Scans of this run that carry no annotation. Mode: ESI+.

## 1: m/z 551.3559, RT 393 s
93.071:1 95.083:3 105.070:3 121.063:4 122.102:1 129.054:1 139.074:11 140.077:2 147.044:1 147.070:1 149.061:1 167.072:11 168.080:1 177.044:1 185.078:8 197.131:2 206.109:1 207.064:2 253.113:1 279.220:1 297.872:1 308.140:2 311.290:2 335.268:2 379.205:2 380.206:1 437.360:2 455.922:1 490.350:1 491.237:1 491.328:5 492.338:1 521.400:3 548.308:1 549.341:15 551.353:100

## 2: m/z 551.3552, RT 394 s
83.048:1 121.067:1 123.081:1 139.074:8 149.135:1 152.109:1 165.053:1 167.070:7 181.080:1 183.067:1 184.063:1 185.081:8 186.083:1 187.079:1 217.120:1 225.129:1 244.131:1 252.129:1 267.094:1 311.288:2 312.297:1 325.097:2 363.274:1 377.203:1 380.205:1 408.142:1 437.224:2 438.341:1 439.221:2 491.336:2 492.333:1 521.385:1 522.732:1 537.001:1 549.342:30 551.355:100

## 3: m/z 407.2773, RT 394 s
85.100:12 127.047:9 183.027:6 190.900:8 296.153:13 305.228:5 326.807:5 364.324:10 367.773:9 392.269:7 405.312:8 407.277:100

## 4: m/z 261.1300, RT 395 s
87.035:5 124.112:4 217.269:6 243.162:4 261.130:100

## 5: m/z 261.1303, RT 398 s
88.038:7 230.907:6 253.037:4 259.114:4 261.130:100

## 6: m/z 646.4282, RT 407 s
88.045:5 102.126:4 117.091:8 127.075:4 131.047:7 137.106:5 139.077:4 151.129:4 163.112:4 188.143:12 190.084:4 203.088:4 208.147:4 211.036:4 216.135:4 230.057:4 234.122:10 261.127:4 275.153:4 302.944:4 305.176:4 313.887:5 324.357:4 380.224:6 403.226:4 409.182:5 414.260:8 415.266:5 452.307:4 474.286:9 485.581:5 526.383:4 586.403:7 644.409:9 644.482:4 646.425:100

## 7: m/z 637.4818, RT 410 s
122.062:16 161.096:17 178.142:20 187.018:17 188.106:18 205.129:28 223.145:68 237.929:16 241.156:19 251.139:93 253.144:31 269.148:43 308.199:19 311.160:49 317.188:17 322.952:17 329.174:16 335.273:25 354.232:26 363.268:62 381.274:43 423.286:75 424.282:20 425.294:18 441.304:24 442.298:21 465.328:21 507.349:23 520.511:15 553.416:18 577.456:100 578.455:54 587.898:15 619.184:18 634.029:13 637.477:86

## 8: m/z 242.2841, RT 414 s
85.100:3 242.282:100

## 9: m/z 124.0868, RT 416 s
123.039:6 123.092:36 123.119:6 123.967:4 124.087:100

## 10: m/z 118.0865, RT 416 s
118.087:100

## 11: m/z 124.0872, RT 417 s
83.061:13 124.087:100

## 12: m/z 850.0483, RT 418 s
114.854:3 117.091:3 151.004:2 153.003:3 175.988:4 181.954:2 193.998:2 226.935:3 230.930:3 232.922:4 234.964:3 245.935:11 246.923:7 247.933:4 248.916:8 249.905:4 261.959:3 263.951:3 266.925:3 279.194:3 317.914:2 317.944:3 320.915:3 451.957:5 479.128:3 543.982:3 563.963:6 583.965:4 606.550:3 647.469:3 655.991:4 675.979:9 808.002:100 809.000:11 810.007:5 850.051:7

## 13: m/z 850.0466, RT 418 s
87.043:2 175.003:2 175.987:2 187.114:2 200.832:2 208.887:2 226.889:2 227.930:2 232.923:2 236.960:3 241.944:3 245.936:10 246.921:7 256.972:3 264.934:3 276.971:2 317.939:2 319.931:3 431.949:4 451.946:5 523.963:3 543.949:3 544.944:2 563.963:5 627.983:2 655.975:4 675.982:12 676.988:3 693.987:4 695.996:2 807.998:100 808.998:18 810.006:4 846.702:2 847.503:3 850.045:11

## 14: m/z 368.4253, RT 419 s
83.090:5 144.176:3 156.176:13 157.179:6 236.123:4 243.217:4 254.281:2 255.292:5 256.297:26 257.301:7 326.250:2 366.392:2 368.424:100

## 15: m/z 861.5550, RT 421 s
83.049:10 121.064:4 147.080:9 149.061:14 159.079:5 163.113:100 164.115:8 203.144:6 205.121:14 219.174:27 220.176:5 267.121:7 415.175:53 416.182:15 471.239:70 472.241:17 527.300:91 528.302:35 563.231:14 581.238:50 582.241:17 583.359:6 584.367:6 619.292:14 620.284:4 637.300:40 638.304:22 639.302:6 675.357:13 676.346:5 693.361:23 694.369:9 731.416:24 732.419:9 749.426:5 861.567:4

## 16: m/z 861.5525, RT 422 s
83.049:7 107.049:6 147.081:6 149.060:16 163.111:94 164.113:19 205.123:6 219.173:15 267.119:7 309.134:8 415.174:72 416.176:10 471.238:81 472.244:17 527.299:100 528.305:43 529.305:6 563.232:13 581.236:49 582.244:22 583.247:6 583.366:11 619.292:20 620.294:7 637.301:72 638.308:29 639.303:12 675.350:31 676.353:8 693.365:26 694.362:8 695.381:7 731.418:25 732.416:11 749.426:11 861.555:14

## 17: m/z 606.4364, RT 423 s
98.983:5 117.090:6 121.102:6 147.999:8 148.081:5 149.092:9 159.100:7 162.082:6 175.112:5 186.130:5 189.128:15 190.123:15 191.122:5 201.119:5 217.124:13 234.142:5 234.183:6 235.135:8 258.148:18 276.160:30 280.182:7 284.799:6 294.163:7 295.165:6 304.143:11 322.168:21 336.177:24 345.208:5 364.183:11 367.245:7 410.241:6 434.292:16 487.325:7 580.853:6 603.406:13 606.435:100

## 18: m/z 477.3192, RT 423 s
101.120:6 125.061:5 135.044:9 171.065:10 172.059:4 173.075:2 176.112:5 237.129:3 278.055:6 322.955:4 331.127:3 362.226:3 365.182:5 420.245:4 435.305:6 440.301:3 458.424:6 474.270:7 474.356:85 474.412:6 475.362:32 477.321:100

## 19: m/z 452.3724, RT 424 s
79.052:2 80.053:2 107.088:2 118.066:2 119.093:2 121.090:4 125.132:3 129.083:2 135.096:2 136.111:31 137.098:3 137.114:2 146.103:2 147.078:3 150.090:8 152.066:2 155.105:8 164.107:10 165.090:2 168.099:11 171.071:4 182.118:19 190.085:9 191.088:3 200.126:11 208.094:3 209.101:3 210.111:30 211.116:4 226.106:3 228.122:100 229.128:9 246.131:5 322.244:2 333.313:3 450.363:2

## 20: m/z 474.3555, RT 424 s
171.063:5 173.127:2 175.146:2 219.184:2 236.159:2 308.140:2 344.220:2 360.220:2 360.998:2 362.232:4 363.238:1 363.899:2 365.159:2 431.340:1 457.390:1 470.081:1 470.958:2 472.342:10 472.479:2 474.356:100

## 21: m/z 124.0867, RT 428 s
123.091:20 123.965:5 124.088:100

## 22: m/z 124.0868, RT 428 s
123.053:7 123.090:12 123.967:4 124.086:100 124.106:12

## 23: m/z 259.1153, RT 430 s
109.100:4 147.112:5 149.139:6 259.113:100

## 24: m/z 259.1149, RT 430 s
107.086:5 230.251:5 236.888:3 253.946:8 257.096:4 259.114:100

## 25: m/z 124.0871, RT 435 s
79.054:10 124.087:100

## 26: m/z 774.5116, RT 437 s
131.087:8 139.041:5 161.060:3 184.072:9 187.073:4 200.147:4 215.142:4 242.151:9 243.137:8 244.165:4 260.164:12 269.136:4 288.165:12 289.155:4 290.168:7 304.152:4 306.163:4 314.131:5 334.165:6 417.291:4 430.222:5 486.281:5 542.355:10 561.976:4 598.412:4 602.370:14 603.354:6 654.475:7 655.472:5 693.979:6 712.478:7 714.495:9 715.506:6 736.028:4 772.498:30 774.514:100

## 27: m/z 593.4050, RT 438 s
80.960:2 95.087:3 101.071:3 139.077:2 149.055:3 167.067:5 179.105:3 185.087:2 188.104:3 193.129:2 210.210:3 223.072:3 233.199:3 281.082:2 294.135:5 295.143:2 304.151:2 309.330:4 310.325:2 349.262:2 355.073:4 383.171:2 385.205:3 421.263:3 462.285:2 508.436:3 510.411:2 521.357:3 533.384:2 534.405:3 548.154:3 590.367:2 591.388:28 591.454:3 591.612:3 593.400:100

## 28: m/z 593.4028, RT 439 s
87.046:5 97.100:4 147.044:5 152.095:3 157.119:6 167.048:3 183.060:3 205.121:4 213.070:4 225.090:3 225.122:4 226.089:5 229.124:4 231.123:4 270.107:3 294.132:7 301.078:3 310.209:3 310.311:3 312.145:5 312.322:3 313.146:3 327.333:6 331.961:4 351.141:5 351.193:4 369.351:4 422.258:4 438.296:4 449.245:4 547.240:3 566.172:3 576.169:3 591.380:24 591.537:4 593.402:100

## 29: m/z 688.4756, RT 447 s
83.084:5 120.074:4 131.049:5 136.075:4 154.051:5 155.080:5 161.130:4 171.122:4 205.104:5 221.118:6 232.132:7 244.129:4 288.124:6 290.139:5 343.184:5 364.204:5 365.217:4 383.233:6 389.203:7 401.221:4 414.263:4 435.279:6 458.265:6 494.348:4 514.312:5 516.323:8 576.359:7 584.501:5 622.726:4 625.512:6 626.432:8 626.483:5 628.448:18 686.452:33 686.807:6 688.478:100

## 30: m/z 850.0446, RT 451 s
154.011:2 169.849:2 175.988:4 182.976:3 212.914:4 227.926:2 233.977:2 243.942:7 245.941:13 246.920:5 247.936:2 248.924:2 297.940:4 299.896:2 317.933:2 319.939:4 328.963:2 337.948:2 388.978:2 432.213:2 451.939:2 472.951:2 543.968:7 563.965:8 655.967:2 675.982:9 676.974:3 693.987:3 695.971:3 791.590:2 807.759:2 807.999:100 809.004:15 810.005:2 847.623:2 850.045:12

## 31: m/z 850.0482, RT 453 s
155.003:3 182.966:3 210.915:3 225.932:4 227.926:5 228.909:3 235.972:4 236.959:5 243.938:5 245.938:19 246.916:10 247.932:3 248.920:5 250.917:6 297.932:5 299.927:10 317.948:4 319.930:4 354.324:3 359.950:4 409.920:3 429.948:4 431.952:3 451.953:3 543.957:5 563.966:9 583.965:5 655.968:6 675.983:14 694.001:6 791.590:4 808.002:100 809.004:26 845.595:3 846.528:3 850.042:8

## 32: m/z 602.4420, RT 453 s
87.045:4 91.053:2 95.069:3 96.088:2 105.070:4 135.116:2 147.048:2 160.069:2 161.061:3 162.144:2 164.084:2 179.070:3 211.976:2 214.148:3 222.101:3 225.079:5 225.119:3 227.091:3 235.996:2 303.179:2 304.110:3 359.187:3 371.237:4 376.144:4 378.180:2 387.852:2 404.964:2 405.043:3 418.242:2 471.040:2 490.311:13 491.317:9 528.347:2 544.826:2 600.427:12 602.437:100

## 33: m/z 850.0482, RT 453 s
166.959:2 173.992:2 175.989:8 183.955:4 185.952:3 210.920:3 221.124:2 225.936:2 245.937:4 246.918:4 248.919:3 256.965:2 257.944:2 265.159:2 276.969:2 285.022:2 295.948:2 299.927:3 329.980:2 431.946:2 432.943:2 451.954:2 543.958:2 563.973:4 583.984:2 648.262:2 655.976:5 675.980:8 676.987:2 677.969:2 693.994:2 808.003:100 809.007:15 810.014:3 847.590:2 850.042:11

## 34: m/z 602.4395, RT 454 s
81.029:2 87.043:4 95.087:2 98.982:2 133.066:2 151.075:3 158.131:2 189.060:2 190.085:2 208.122:2 218.146:3 225.071:6 232.128:2 255.124:2 262.138:2 265.130:2 289.051:2 302.095:2 314.158:2 325.179:2 359.258:2 359.338:2 363.277:2 376.167:4 377.193:2 378.186:7 379.185:3 421.317:2 488.307:3 489.316:2 490.315:8 491.316:2 545.371:2 585.435:2 600.422:22 602.437:100

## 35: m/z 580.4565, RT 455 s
81.069:2 107.051:3 113.132:2 150.088:2 163.111:9 168.101:2 175.072:2 190.122:8 191.105:2 191.126:2 192.138:8 193.082:3 218.116:11 219.114:2 220.098:7 221.101:3 225.087:2 236.129:7 236.869:2 238.109:3 262.108:12 263.106:3 264.081:3 264.122:100 265.126:17 266.131:2 280.117:12 281.137:2 281.170:2 282.134:31 283.130:5 336.185:3 338.192:11 339.198:3 392.244:2 448.301:2

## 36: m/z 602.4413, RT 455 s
103.045:3 161.131:2 165.049:1 165.098:2 179.069:2 205.128:2 206.116:2 211.148:2 223.095:2 264.124:1 269.104:1 283.826:2 290.096:2 298.221:1 311.151:2 350.204:1 361.220:1 373.268:1 376.175:3 377.175:1 378.193:5 435.210:1 470.351:2 488.301:3 490.308:12 491.310:2 493.280:2 546.375:1 584.435:1 599.409:2 599.621:1 600.007:1 600.340:2 600.422:18 600.940:1 602.441:100

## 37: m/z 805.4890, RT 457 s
83.049:5 87.045:3 107.049:17 147.078:11 149.058:18 163.112:100 164.115:12 205.123:7 207.093:3 219.175:19 220.177:3 249.110:4 259.146:4 267.120:7 275.092:3 287.134:5 365.198:4 415.175:40 416.175:11 471.237:38 472.242:6 527.300:44 528.300:18 563.220:3 581.238:22 582.233:5 583.364:3 619.297:8 637.305:10 638.300:4 675.359:7 693.364:4 731.408:6 732.413:4 733.425:4 788.483:4

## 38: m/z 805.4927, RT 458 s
107.047:8 119.049:3 147.082:8 149.059:19 159.081:7 163.112:100 164.116:13 203.143:5 205.120:5 219.178:4 220.186:3 221.120:3 231.156:3 259.139:3 260.132:3 277.152:3 311.115:5 365.198:4 415.172:36 416.182:7 471.237:35 472.240:16 527.301:43 528.306:18 563.217:7 564.233:4 581.235:24 582.250:4 593.436:3 619.292:7 620.292:4 637.299:10 638.306:6 675.350:9 731.423:4 787.466:3

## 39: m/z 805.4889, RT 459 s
107.048:4 147.081:15 148.084:6 149.058:15 163.112:100 164.117:18 201.089:7 205.123:10 219.176:6 230.156:4 247.099:6 267.121:9 276.111:4 305.166:4 309.134:4 372.246:4 415.176:36 416.180:10 417.185:5 471.235:46 472.239:12 527.298:46 528.303:14 563.221:12 564.246:4 581.247:21 582.241:9 593.424:5 619.284:7 637.296:9 638.313:4 675.356:7 677.472:4 731.411:15 802.553:4 803.707:4

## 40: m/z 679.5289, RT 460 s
177.137:14 178.124:19 188.107:14 196.135:9 205.135:33 206.117:14 208.100:11 223.144:18 234.180:12 251.092:13 251.137:15 269.153:10 279.133:54 280.143:14 297.136:20 325.212:14 330.192:11 335.197:100 335.265:21 336.200:53 353.209:20 363.253:12 391.262:76 392.258:11 407.068:9 409.269:53 421.338:9 436.305:11 465.336:97 493.298:10 521.397:72 522.395:35 577.485:11 595.464:34 660.595:16 679.526:54

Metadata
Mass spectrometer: maXis
Run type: blank
Data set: AMG 500 09202016
